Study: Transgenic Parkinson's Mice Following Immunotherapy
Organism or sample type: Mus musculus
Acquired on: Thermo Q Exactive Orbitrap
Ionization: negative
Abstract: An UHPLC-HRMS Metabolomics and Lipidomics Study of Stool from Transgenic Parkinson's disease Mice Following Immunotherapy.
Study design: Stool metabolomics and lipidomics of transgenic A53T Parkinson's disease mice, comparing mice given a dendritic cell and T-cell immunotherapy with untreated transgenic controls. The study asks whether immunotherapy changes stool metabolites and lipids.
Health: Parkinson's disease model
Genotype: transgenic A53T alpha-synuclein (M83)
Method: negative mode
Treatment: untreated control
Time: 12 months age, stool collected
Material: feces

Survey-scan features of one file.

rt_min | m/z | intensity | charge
0.52 | 682.815 | 1.1e5 | -
0.52 | 536.338 | 9.6e4 | -
0.52 | 596.857 | 7.4e4 | 1
0.53 | 530.866 | 1.2e7 | 1
0.53 | 394.891 | 9.5e6 | 1
0.53 | 666.841 | 4.4e6 | 1
0.53 | 802.816 | 1.4e6 | 1
0.53 | 528.870 | 7.7e5 | -
0.53 | 734.828 | 5.9e5 | 1
0.53 | 792.861 | 5.2e5 | 1
0.53 | 664.846 | 2.9e5 | -
0.53 | 726.797 | 1.5e5 | -
0.53 | 676.796 | 1.5e5 | 1
0.53 | 580.814 | 1.4e5 | 1
0.53 | 718.856 | 1.1e5 | -
0.53 | 465.298 | 1.1e5 | -
0.53 | 582.881 | 1.0e5 | -
0.53 | 938.791 | 1.0e5 | -
0.53 | 928.835 | 7.9e4 | -
0.53 | 461.882 | 7.6e4 | -
0.53 | 651.872 | 2.3e5 | 1
0.53 | 592.837 | 1.2e5 | -
0.53 | 725.802 | 6.8e4 | -
0.54 | 452.850 | 1.8e6 | 1
0.54 | 518.887 | 7.8e4 | -
0.54 | 660.824 | 3.2e5 | 1
0.54 | 598.780 | 1.8e5 | 1
0.54 | 450.854 | 1.1e5 | -
0.54 | 520.765 | 9.8e4 | -
0.55 | 514.893 | 3.2e6 | 1
0.55 | 650.869 | 2.1e6 | -
0.55 | 786.844 | 1.2e6 | 1
0.55 | 796.799 | 1.6e5 | 1
0.55 | 800.821 | 8.9e4 | -
0.55 | 932.774 | 8.1e4 | -
0.55 | 804.820 | 7.0e4 | 1
0.56 | 801.820 | 1.3e5 | -
0.56 | 770.866 | 1.0e5 | 1
0.56 | 665.845 | 2.5e5 | -
0.56 | 634.891 | 1.6e5 | 1
0.56 | 304.192 | 8.4e4 | 1
0.57 | 529.869 | 1.2e6 | -
0.57 | 402.885 | 4.6e5 | -
0.57 | 404.882 | 2.5e5 | -
0.57 | 500.913 | 1.4e5 | -
0.57 | 728.812 | 9.6e4 | -
0.58 | 393.894 | 6.7e5 | -
0.58 | 324.869 | 3.1e5 | -
0.58 | 326.866 | 2.7e5 | -
0.58 | 270.208 | 9.8e4 | 1
0.58 | 451.853 | 1.1e5 | -
0.59 | 406.881 | 1.7e5 | -
0.59 | 391.276 | 1.2e5 | -
0.59 | 397.889 | 8.0e4 | -
0.59 | 498.916 | 9.9e5 | 1
0.59 | 362.941 | 2.6e5 | -
0.59 | 816.798 | 7.4e4 | -
0.60 | 410.935 | 6.5e5 | 1
0.60 | 314.953 | 3.8e5 | 1
0.60 | 335.874 | 1.0e5 | -
0.60 | 670.168 | 7.1e4 | 1
0.61 | 316.948 | 4.3e5 | -
0.61 | 411.894 | 2.3e5 | -
0.61 | 342.948 | 2.2e5 | 1
0.61 | 580.328 | 1.5e5 | 1
0.61 | 439.889 | 1.5e5 | 1
0.61 | 916.802 | 8.3e4 | 1
0.61 | 288.953 | 1.6e5 | -
0.61 | 411.855 | 1.2e5 | -
0.61 | 592.151 | 7.5e4 | 1
0.61 | 333.839 | 7.3e4 | -
0.62 | 285.207 | 7.2e4 | -
0.63 | 290.949 | 2.6e5 | -
0.63 | 328.864 | 1.5e5 | -
0.64 | 389.270 | 3.8e6 | 1
0.64 | 503.263 | 8.3e4 | 1
0.65 | 430.928 | 1.1e5 | -
0.65 | 248.850 | 1.0e5 | -
0.65 | 643.230 | 9.0e4 | -
0.65 | 246.853 | 9.0e4 | -
0.65 | 323.869 | 7.8e4 | -
0.65 | 231.885 | 2.1e5 | -
0.65 | 446.906 | 9.9e4 | -
0.66 | 367.907 | 1.2e5 | 1
0.67 | 321.174 | 7.8e4 | -
0.67 | 311.169 | 1.7e5 | 1
0.67 | 315.254 | 9.8e4 | 1
0.69 | 672.183 | 1.2e5 | 1
0.69 | 294.950 | 9.2e4 | -
0.69 | 391.286 | 1.1e7 | 1
0.69 | 437.291 | 2.6e6 | 1
0.69 | 459.273 | 1.3e5 | 1
0.69 | 594.167 | 1.2e5 | -
0.69 | 538.354 | 9.4e4 | -
0.69 | 233.882 | 7.6e4 | -
0.70 | 783.579 | 8.8e4 | 1
0.70 | 505.279 | 8.2e4 | -
0.70 | 604.196 | 7.4e4 | 1
0.70 | 229.906 | 7.4e4 | -
0.70 | 589.304 | 6.9e4 | -
0.70 | 566.901 | 9.5e4 | 1
0.71 | 364.881 | 1.5e5 | 1
0.71 | 244.901 | 7.0e4 | -
0.72 | 228.906 | 6.8e5 | -
0.72 | 348.886 | 4.4e5 | -
0.72 | 504.370 | 1.2e5 | 1
0.72 | 349.239 | 1.1e5 | -
0.73 | 307.907 | 1.2e5 | -
0.74 | 295.228 | 1.1e5 | -
0.74 | 247.880 | 1.1e5 | -
0.74 | 258.901 | 1.0e5 | -
0.74 | 310.902 | 2.5e5 | 1
0.76 | 213.918 | 5.9e5 | -
0.76 | 363.869 | 1.0e5 | -
0.76 | 309.901 | 2.1e6 | -
0.76 | 311.223 | 2.6e5 | 1
0.76 | 241.914 | 1.8e5 | -
0.76 | 399.830 | 1.2e5 | -
0.76 | 280.898 | 1.2e5 | -
0.76 | 477.847 | 7.5e4 | -
0.77 | 453.941 | 4.7e5 | 1
0.77 | 257.909 | 2.4e5 | -
0.77 | 371.886 | 1.1e5 | 1
0.77 | 377.922 | 1.1e5 | -
0.77 | 327.894 | 7.2e4 | -
0.78 | 325.896 | 2.9e6 | -
0.78 | 323.902 | 1.5e5 | -
0.78 | 393.883 | 7.2e4 | -
0.78 | 333.877 | 2.2e5 | -
0.79 | 212.911 | 1.5e7 | 1
0.79 | 283.856 | 3.9e5 | -
0.79 | 361.873 | 3.4e5 | -
0.79 | 375.925 | 3.4e5 | -
0.79 | 427.864 | 8.1e4 | -
0.80 | 326.896 | 3.5e5 | 1
0.80 | 475.850 | 2.2e5 | 1
0.81 | 285.853 | 2.3e5 | -
0.81 | 397.834 | 1.9e5 | 1
0.82 | 210.917 | 7.4e5 | -
0.82 | 674.782 | 1.3e5 | 1
0.82 | 312.836 | 6.9e4 | -
0.84 | 325.185 | 1.6e5 | 1
0.86 | 212.922 | 9.5e4 | -
0.86 | 561.797 | 7.3e4 | -
0.90 | 297.244 | 4.5e5 | 1
0.92 | 212.922 | 8.2e4 | -
1.05 | 339.200 | 6.9e4 | -
1.06 | 398.886 | 2.3e5 | -
1.06 | 589.916 | 2.0e5 | -
1.06 | 547.869 | 1.1e5 | -
1.07 | 429.860 | 1.3e6 | 1
1.07 | 394.891 | 7.0e5 | 1
1.07 | 575.864 | 2.1e5 | 1
1.07 | 683.844 | 1.4e5 | -
1.07 | 354.843 | 8.4e4 | -
1.07 | 271.832 | 6.9e4 | -
1.08 | 643.852 | 5.1e5 | -
1.08 | 711.839 | 1.0e5 | 1
1.09 | 507.876 | 3.6e5 | 1
1.09 | 401.885 | 6.9e5 | -
1.11 | 403.883 | 3.1e5 | -
1.14 | 351.844 | 2.3e6 | -
1.14 | 353.841 | 1.4e6 | -
1.14 | 273.828 | 1.0e6 | -
1.14 | 275.824 | 1.0e6 | -
1.14 | 277.821 | 3.1e5 | -
1.14 | 355.838 | 2.3e5 | -
1.14 | 377.270 | 7.2e4 | 1
1.17 | 352.846 | 1.3e5 | -
1.17 | 349.848 | 1.5e5 | -
1.18 | 382.941 | 1.4e6 | -
1.18 | 565.835 | 1.1e5 | -
1.20 | 383.944 | 9.8e4 | -
1.20 | 667.819 | 7.1e4 | -
1.28 | 538.861 | 4.7e5 | -
1.28 | 540.858 | 2.3e5 | -
1.28 | 542.855 | 1.3e5 | -
1.33 | 299.259 | 2.0e5 | 1
1.34 | 460.844 | 2.9e5 | -
1.34 | 644.853 | 1.4e5 | -
1.36 | 473.283 | 1.3e5 | 1
1.42 | 462.841 | 2.6e5 | -
1.45 | 424.988 | 1.9e5 | -
1.45 | 464.839 | 1.6e5 | -
1.58 | 478.923 | 2.2e6 | -
1.59 | 530.866 | 9.3e5 | 1
1.59 | 452.850 | 1.5e5 | -
1.59 | 528.871 | 6.9e4 | -
1.59 | 666.842 | 2.5e5 | -
1.59 | 802.818 | 1.3e5 | -
1.65 | 479.926 | 2.0e5 | -
1.76 | 622.334 | 1.3e5 | -
1.76 | 554.347 | 1.9e6 | 1
1.80 | 673.836 | 1.3e6 | 1
1.80 | 532.866 | 7.3e5 | 1
1.80 | 529.869 | 6.1e5 | -
1.80 | 668.842 | 6.0e5 | 1
1.80 | 499.918 | 2.1e5 | -
1.80 | 804.818 | 1.3e5 | 1
1.80 | 801.820 | 1.2e5 | -
